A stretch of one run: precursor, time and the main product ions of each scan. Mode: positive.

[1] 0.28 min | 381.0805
strong (>30%): 129.0194 139.0037 147.0298 157.0145 175.0240 203.0535
medium (5-30%): 111.0074 193.0350 204.0611 381.0778
weak (<5%): 68.9986 130.0528 192.0350

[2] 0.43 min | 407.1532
strong (>30%): 229.0331 407.1535
medium (5-30%): 203.0515 231.0841 275.1082
weak (<5%): 153.0168 191.0387 202.0516 215.0118 232.0885

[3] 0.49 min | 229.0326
strong (>30%): 150.0556 156.0132 168.0118 182.0271
medium (5-30%): 149.0493 169.0158 170.0111 183.0352

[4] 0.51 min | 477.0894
strong (>30%): 301.0551
medium (5-30%): 95.0144 125.0247 141.0552 153.0183 209.0068 221.0427 223.0235 283.0462 302.0638 323.0375 379.0662 475.1432 477.0885

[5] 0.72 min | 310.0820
strong (>30%): 129.0551 151.0372 167.0026 185.0139 185.0412 201.0105 203.0226 219.0175 221.0346 237.0296
medium (5-30%): 85.0307 97.0283 98.9766 110.9771 139.0071 143.0050 150.0306 157.0156 161.0125 175.0299 189.0085 285.0941

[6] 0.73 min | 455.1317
strong (>30%): 129.0547 183.0428 219.0186 229.0557 246.0567 310.0802 329.0555 347.0670
medium (5-30%): 97.0295 167.0013 174.0411 180.0899 182.0355 185.0123 191.0381 201.0067 203.0239 221.0321 237.0277 245.0323 313.0602 313.1400

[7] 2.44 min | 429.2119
strong (>30%): 429.2122
medium (5-30%): 140.0708 147.0432 271.0596

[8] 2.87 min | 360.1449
strong (>30%): 191.0700 208.0977
medium (5-30%): 119.0477 123.0438 147.0432 163.0751 173.0600 179.0697 181.0851 190.0876 192.0735 325.1102 343.1201

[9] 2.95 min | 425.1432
strong (>30%): 225.1104 425.1415
weak (<5%): 226.1132 293.0964 327.0719

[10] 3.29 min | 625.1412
strong (>30%): 622.0286
medium (5-30%): 477.9897 540.0057 623.0308
weak (<5%): 393.9715 415.9735 455.9877 475.9941 558.0161

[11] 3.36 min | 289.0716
strong (>30%): 121.0296
medium (5-30%): 122.0338 129.0567 139.0394
weak (<5%): 110.9744 135.0797 137.0600 163.0070 179.0049 203.0674

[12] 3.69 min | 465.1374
strong (>30%): 317.0837
medium (5-30%): 153.1283 303.0111 318.0873 465.1386
weak (<5%): 135.1187

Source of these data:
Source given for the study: food metagenome
Instrument: maXis
Preparation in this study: Standard ethanol extraction of food; C18 reversed-phase UHPLC; Bruker maXis Impact qTOF, positive polarity LC-MS/MS.
Method: C18 UHPLC, positive mode, maXis Impact
Material: strawberry
Extract: ethanol
Dataset: GFOP - Food - plate25 complex mixed
